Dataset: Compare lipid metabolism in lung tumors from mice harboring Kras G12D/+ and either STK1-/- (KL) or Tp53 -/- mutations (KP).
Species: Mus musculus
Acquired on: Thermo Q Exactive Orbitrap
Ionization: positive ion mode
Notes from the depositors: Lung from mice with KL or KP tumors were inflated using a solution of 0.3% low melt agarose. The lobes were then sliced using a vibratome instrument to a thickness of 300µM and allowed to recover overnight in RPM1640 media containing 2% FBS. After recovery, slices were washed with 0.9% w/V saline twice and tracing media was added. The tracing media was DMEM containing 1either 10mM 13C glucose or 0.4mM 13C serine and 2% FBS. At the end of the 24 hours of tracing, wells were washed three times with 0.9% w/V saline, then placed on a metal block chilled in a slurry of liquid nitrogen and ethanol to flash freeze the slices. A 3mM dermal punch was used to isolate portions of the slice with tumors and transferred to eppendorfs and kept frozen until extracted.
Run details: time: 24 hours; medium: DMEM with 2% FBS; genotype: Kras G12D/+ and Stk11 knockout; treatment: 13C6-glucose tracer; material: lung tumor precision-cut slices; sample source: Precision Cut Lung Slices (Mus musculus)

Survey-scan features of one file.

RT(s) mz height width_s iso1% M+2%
841 667.597 1.5e6 6 43 -
841 660.628 1.1e6 5 59 -
841 760.622 9.4e5 6 59 -
841 1280.076 7.2e5 4 85 39
842 803.701 6.7e6 6 43 16
842 918.694 3.1e6 6 54 22
842 636.558 2.0e6 5 37 -
842 626.572 1.3e6 6 37 -
842 614.576 1.2e6 5 - -
842 904.679 8.9e5 7 57 -
842 642.618 8.3e5 4 42 -
842 641.551 7.9e5 5 - -
842 630.596 7.1e5 5 - -
842 924.859 6.5e5 23 - -
842 702.566 6.1e5 5 - -
843 856.678 8.1e5 7 69 -
843 624.556 6.1e5 5 43 -
843 802.669 4.5e6 7 57 16
844 683.583 9.9e5 6 39 67
844 591.534 8.2e5 7 - -
844 1067.644 6.5e5 10 74 -
845 587.540 9.1e5 6 44 -
845 831.752 5.4e6 8 63 108
845 894.694 2.1e6 12 72 -
845 847.805 1.7e6 7 46 73
845 854.658 1.5e6 9 - -
845 846.803 1.0e6 8 - -
845 830.718 6.5e5 6 - -
845 897.705 6.3e5 12 81 54
846 839.779 1.5e6 8 62 85
846 829.745 4.8e6 8 63 -
846 835.766 4.7e6 8 54 60
846 827.739 3.4e6 9 58 -
846 825.732 2.5e6 8 59 -
846 843.792 2.0e6 8 51 101
846 1652.374 1.1e6 5 114 50
846 684.649 1.0e6 12 - -
846 681.577 6.5e5 8 66 -
847 853.655 2.8e6 8 - -
847 851.819 8.1e5 8 31 -
847 838.631 6.2e5 8 50 -
848 636.628 9.6e5 6 38 -
848 838.182 7.1e5 5 - -
848 835.174 6.9e5 8 - -
848 896.700 6.6e5 9 - -
849 622.662 7.3e5 6 49 -
850 618.650 7.2e5 5 60 -
850 634.653 6.5e5 5 48 -
850 644.595 2.5e6 6 - -
850 608.616 1.7e6 6 37 28
850 880.678 1.5e6 7 54 -
850 620.656 8.8e5 6 56 -
851 626.626 2.2e6 5 32 26
851 658.576 2.1e6 6 42 17
851 1004.789 9.9e5 6 83 35
851 758.569 6.4e6 2 46 -
851 706.538 6.3e6 2 40 10
851 782.569 4.8e6 2 54 -
851 737.579 3.1e6 2 46 -
851 806.570 3.0e6 3 60 -
851 718.574 2.7e6 3 47 -
851 786.600 2.7e6 2 47 -
851 811.670 2.5e6 2 49 -
851 703.574 2.3e6 2 49 -
851 736.576 2.2e6 2 - -
851 810.601 2.1e6 2 61 -
851 763.594 2.0e6 2 - -
851 720.591 1.8e6 2 64 -
851 647.561 1.5e6 6 - -
851 768.589 1.4e6 2 - -
851 746.607 1.4e6 2 65 -
851 667.597 1.2e6 6 54 21
851 785.578 1.0e6 3 - -
851 834.601 9.9e5 3 - -
851 756.553 9.8e5 7 - -
851 730.538 9.1e5 3 - -
851 750.543 9.0e5 2 - -
851 744.590 8.2e5 2 - -
851 789.621 8.0e5 8 - -
851 746.569 7.8e5 3 - -
851 580.528 7.8e5 7 - -
851 709.548 7.7e5 2 - -
851 704.522 7.5e5 3 - -
851 780.553 7.1e5 2 52 -
851 610.540 6.7e5 3 - -
851 549.488 6.3e5 3 - -
852 540.534 1.5e6 5 - -
852 640.673 1.1e6 6 40 -
852 645.598 9.9e5 6 - -
852 550.568 7.2e5 6 - -
852 679.430 7.1e5 5 - -
852 566.571 6.8e5 4 - -
852 547.557 6.7e5 4 - -
852 568.578 6.7e5 7 - -
852 828.683 1.9e6 13 - -
852 558.545 1.6e6 5 36 -
852 876.683 1.4e6 9 65 -
852 669.542 1.1e6 5 38 -
852 552.574 7.5e5 5 - -
852 1292.217 6.6e5 6 103 46
853 677.654 1.8e6 5 50 -
853 636.657 1.1e6 8 - -
854 818.663 3.6e6 9 62 -
854 654.666 1.6e6 6 - -
854 663.679 7.8e5 6 - -
854 570.585 7.2e5 6 - -
854 576.505 7.1e5 7 - -
854 1270.235 6.3e5 6 97 57
854 570.546 5.5e6 6 41 8
854 622.577 3.9e6 6 42 10
854 553.519 3.6e6 6 39 -
854 605.550 2.4e6 8 44 11
854 821.673 1.3e6 9 - -
854 660.669 1.3e6 6 50 -
854 664.682 1.2e6 6 39 -
854 829.686 1.0e6 9 - -
854 658.662 8.4e5 6 54 -
855 653.645 1.2e6 14 - -
855 644.665 1.0e6 5 39 84
855 1325.278 8.6e5 4 92 40
855 1303.296 7.2e5 4 101 49
855 640.651 6.3e5 5 - -
855 1296.251 5.0e6 5 88 41
855 686.584 2.3e6 15 48 -
855 634.631 2.2e6 6 45 -
855 575.501 2.1e6 7 - -
855 856.678 2.0e6 9 63 24
856 1318.233 5.1e6 5 91 49
856 612.608 1.7e6 6 50 14
856 662.676 1.6e6 6 - -
856 666.689 9.4e5 6 - -
856 642.658 9.3e5 5 52 -
856 822.676 8.0e5 8 68 40
856 707.677 2.3e6 14 46 14
856 810.638 8.0e5 8 54 -
857 902.700 8.8e5 8 67 -
857 624.556 7.4e5 5 54 -
858 922.771 1.4e6 10 64 -
858 826.753 7.2e5 6 40 -
858 802.632 4.1e6 8 53 -
859 820.733 3.5e6 6 59 33
859 627.615 1.4e6 5 65 -
859 590.571 7.9e5 6 - -
859 600.605 6.7e5 7 - -
859 852.683 2.4e6 8 52 -
859 596.591 2.4e6 5 35 -
859 594.585 2.4e6 5 48 -
859 622.537 2.3e6 5 40 13
859 629.622 2.1e6 6 - -
859 954.833 1.8e6 19 66 22
859 598.598 1.8e6 5 33 -
859 814.713 1.4e6 6 - -
859 641.663 1.4e6 5 40 -
859 606.626 1.2e6 4 56 -
859 645.677 1.2e6 5 - -
859 633.636 1.0e6 3 - -
859 600.555 1.0e6 6 52 -
859 639.656 9.7e5 5 57 -
859 634.574 9.3e5 10 - -
859 1030.805 9.0e5 12 71 -
859 824.746 8.8e5 6 - -
859 591.574 8.5e5 6 - -
859 647.683 7.0e5 5 - -
859 625.609 7.0e5 5 - -
859 637.648 6.4e5 3 44 -
859 588.565 6.3e5 3 61 -
860 619.527 2.8e6 6 42 13
860 608.632 1.6e6 5 41 -
860 592.578 1.6e6 5 61 -
860 610.639 1.5e6 5 37 -
860 643.669 1.4e6 5 36 -
860 604.618 1.1e6 5 - -
860 597.545 1.1e6 7 38 -
860 612.646 9.3e5 6 - -
860 804.639 9.0e5 8 34 -
860 602.611 8.1e5 5 - -
860 605.622 7.9e5 5 - -
860 740.619 6.4e5 6 - -
860 718.538 8.9e5 5 - -
861 828.647 3.4e6 7 61 18
861 863.697 2.5e6 10 50 18
861 635.574 1.4e6 6 46 28
861 709.599 7.7e5 5 54 96
862 551.571 3.5e6 6 49 -
862 569.581 3.0e6 6 49 -
862 540.534 2.6e6 6 50 17
862 633.568 2.5e6 7 - -
862 558.544 2.4e6 6 42 -
862 575.571 1.9e6 5 37 -
862 593.490 1.7e6 6 50 -
862 553.578 1.6e6 6 - -
862 571.588 1.4e6 6 - -
862 758.383 1.4e6 6 37 -
862 845.726 1.2e6 6 40 54
862 564.564 8.7e5 6 - -
862 581.591 7.5e5 5 - -
862 582.625 6.5e5 5 48 -
862 549.564 3.6e6 6 - -
862 567.575 3.2e6 6 - -
862 547.557 3.0e6 6 54 -
862 586.608 2.6e6 6 55 -
862 565.568 2.6e6 6 55 -
862 550.568 2.4e6 5 - -
862 1225.138 2.2e6 6 89 46
862 568.578 1.9e6 5 - -
862 582.594 1.7e6 6 - -
862 628.551 1.5e6 8 - -
862 1132.044 1.2e6 5 92 36
862 588.614 1.2e6 5 - -
862 580.588 1.1e6 6 - -
862 546.554 1.0e6 6 - -
862 694.616 7.3e5 14 - -
862 564.614 6.6e5 6 39 -
862 591.563 6.6e5 6 58 -
862 578.581 6.1e5 6 - -
863 584.601 2.8e6 5 56 -
863 654.648 2.1e6 7 37 33
863 606.617 2.0e6 7 48 -
863 545.551 1.5e6 6 - -
863 563.561 1.3e6 5 - -
863 583.598 1.2e6 5 - -
863 554.581 1.1e6 5 - -
863 543.544 8.3e5 5 - -
863 589.556 7.0e5 5 - -
863 589.618 8.9e5 5 - -
863 635.634 8.7e5 6 - -
864 652.642 3.1e6 7 - -
864 636.638 1.5e6 7 32 39
865 693.613 1.3e6 14 - -
865 668.696 7.3e5 6 42 -
865 613.555 1.8e6 6 37 -
865 878.699 1.8e6 8 66 20
866 876.647 3.9e6 6 57 20
866 601.517 2.3e6 5 38 -
866 855.700 7.1e5 11 - -
866 866.661 2.4e6 11 49 26
866 652.535 1.0e6 7 - -
867 675.532 1.6e6 6 - -
867 854.697 1.3e6 8 - -
867 861.739 6.4e5 9 80 58
868 656.633 4.9e6 6 46 17
869 696.626 1.4e6 7 49 23
869 676.535 7.9e5 6 - -
869 638.676 3.6e6 6 50 -
869 642.689 3.5e6 6 42 60
869 636.669 2.8e6 6 56 -
869 654.729 1.8e6 6 45 76
869 646.611 1.7e6 7 42 -
869 634.662 1.6e6 6 58 -
869 829.756 1.3e6 8 - -
869 646.702 1.2e6 6 45 86
870 640.682 4.2e6 6 47 -
870 623.561 1.7e6 6 37 -
870 652.722 1.7e6 6 52 -
870 650.715 1.4e6 6 68 -
870 658.742 1.0e6 6 - -
870 847.816 7.0e5 7 58 96
870 821.729 5.9e6 9 44 85
870 608.560 5.4e6 7 39 13
870 633.637 4.9e6 8 36 11
870 645.543 4.1e6 6 43 11
870 839.698 4.0e6 8 59 -
870 825.742 2.2e6 8 47 50
870 835.776 2.1e6 9 44 84
870 839.789 2.0e6 34 35 33
870 648.554 1.3e6 6 36 -
870 632.655 9.8e5 6 60 -
870 940.676 9.5e5 8 65 -
871 831.763 1.9e6 8 57 105
871 695.558 1.1e6 6 46 -
871 690.603 6.8e6 7 47 14
871 846.292 1.6e6 6 65 59
871 661.516 7.2e5 7 53 -
872 830.759 9.3e5 9 - -
872 874.629 8.1e5 7 53 -
872 654.616 7.7e5 7 - -
872 828.752 6.4e5 9 - -
872 673.576 1.0e6 6 50 -
873 654.566 2.1e6 7 - -
873 619.506 9.4e5 6 38 -
873 659.583 5.0e6 7 44 85
873 653.548 4.9e6 13 48 -
873 657.576 3.5e6 7 67 -
873 944.710 1.9e6 8 - -
873 584.561 1.3e6 9 38 -
873 875.657 7.6e5 82 - -
874 523.508 1.1e6 6 40 -
874 671.624 7.3e5 6 - -
874 669.522 6.9e5 6 50 -
875 672.625 6.1e6 7 49 19
875 658.671 2.2e6 6 41 106
875 613.555 1.8e6 8 43 -
875 668.705 1.5e6 6 33 57
875 844.734 1.5e6 8 62 -
875 666.639 1.2e6 5 48 -
875 856.723 1.2e6 6 59 -
875 654.657 7.1e6 6 40 59
875 728.582 3.4e6 6 52 70
875 664.691 3.0e6 6 49 80
875 716.619 1.1e6 9 50 -
875 945.714 1.1e6 9 - -
875 743.632 8.3e5 5 54 107
875 714.602 7.8e5 6 59 -
875 688.600 6.3e5 7 41 -
875 838.712 6.2e5 6 - -
876 731.592 5.2e6 6 - -
876 828.648 4.1e6 8 56 19
876 732.595 4.0e6 6 - -
876 662.684 2.7e6 6 53 -
876 709.693 6.8e5 7 - -
876 738.555 6.2e5 6 42 88
877 747.646 7.8e5 5 42 -
877 629.550 5.9e6 7 44 -
878 899.711 1.7e6 7 50 40
878 826.635 1.0e6 12 - -
878 916.677 1.9e6 8 56 -
878 658.610 1.4e6 7 37 -
879 677.548 6.4e6 6 49 9
879 838.786 2.5e6 41 - -
879 651.532 2.2e6 6 - -
879 637.556 1.0e6 6 - -
879 693.522 9.9e5 6 53 -
879 666.603 3.0e6 16 43 13
879 874.653 1.4e6 94 - -
879 827.638 6.1e5 10 - -
881 669.614 9.0e5 21 - -
881 769.674 7.3e5 51 - -
882 921.714 2.0e6 12 - -
882 622.577 1.8e6 15 45 -
882 923.721 8.5e5 12 - -
883 607.566 3.3e6 8 45 10
883 892.677 3.0e6 9 50 -
883 920.711 3.2e6 12 - -
883 589.556 2.1e6 8 44 11
883 922.718 9.0e5 11 - -
883 740.619 7.7e5 7 - -
884 1414.977 6.5e5 9 92 -
884 1397.949 6.2e5 8 77 42
886 704.582 2.5e6 7 48 80
886 709.599 2.2e6 6 40 57
886 707.593 2.1e6 6 - -
886 708.596 2.1e6 6 - -
888 653.548 2.3e6 7 41 -
888 657.582 3.4e6 7 44 -
890 676.660 3.3e6 6 47 25
890 698.643 1.0e6 6 - -
891 683.593 6.3e6 6 - -
891 684.596 4.6e6 6 - -
891 680.583 4.2e6 6 53 71
891 699.647 1.5e6 8 47 53
891 695.632 9.9e5 9 54 -
891 697.639 1.3e6 6 - -
891 828.684 9.5e5 10 43 -
891 690.555 8.0e5 6 39 88
892 644.634 1.9e6 7 44 17
892 662.645 2.8e6 7 45 15
892 840.729 7.0e5 8 45 -
893 624.593 3.8e6 16 41 -
893 858.695 2.1e6 11 55 21
893 846.749 1.0e6 6 57 32
895 948.883 1.2e6 20 35 -
896 692.619 1.6e6 9 56 -
896 735.615 1.5e6 6 45 73
896 1500.410 6.8e5 16 - -
897 947.880 1.9e6 21 - -
897 860.677 1.4e6 6 58 20
897 730.599 9.2e5 6 53 70
897 734.612 8.3e5 7 - -
897 733.609 1.1e6 7 - -
898 674.608 6.4e6 6 48 11
898 679.564 1.5e6 6 44 10
898 766.635 9.0e5 6 51 20
899 638.645 5.0e6 6 46 22
899 1440.992 1.4e6 7 98 44
899 830.700 1.2e6 13 48 19
899 1423.965 1.1e6 7 88 42
899 1445.947 8.2e5 7 83 52
900 573.488 7.9e5 8 44 -
900 712.681 8.6e5 7 45 15
901 831.731 8.8e5 9 59 22
902 876.801 4.7e6 25 60 18
903 711.614 1.5e6 6 42 72
903 706.597 7.3e5 8 52 68
903 896.710 3.1e6 10 53 29
903 865.712 2.6e6 11 - -
903 709.608 1.1e6 7 - -
903 710.611 8.2e5 5 - -
904 1513.463 1.0e6 18 - -
905 761.589 2.1e6 2 - -
905 703.574 1.9e6 2 41 -
905 718.574 1.8e6 2 - -
905 786.599 1.6e6 2 43 -
905 810.600 1.4e6 2 42 -
905 811.668 1.3e6 2 60 -
905 788.616 1.0e6 2 39 -
905 720.590 1.0e6 2 51 -
905 768.589 8.8e5 2 44 -
905 763.593 8.1e5 2 38 -
905 730.538 8.0e5 3 40 -
905 738.582 7.6e5 2 - -
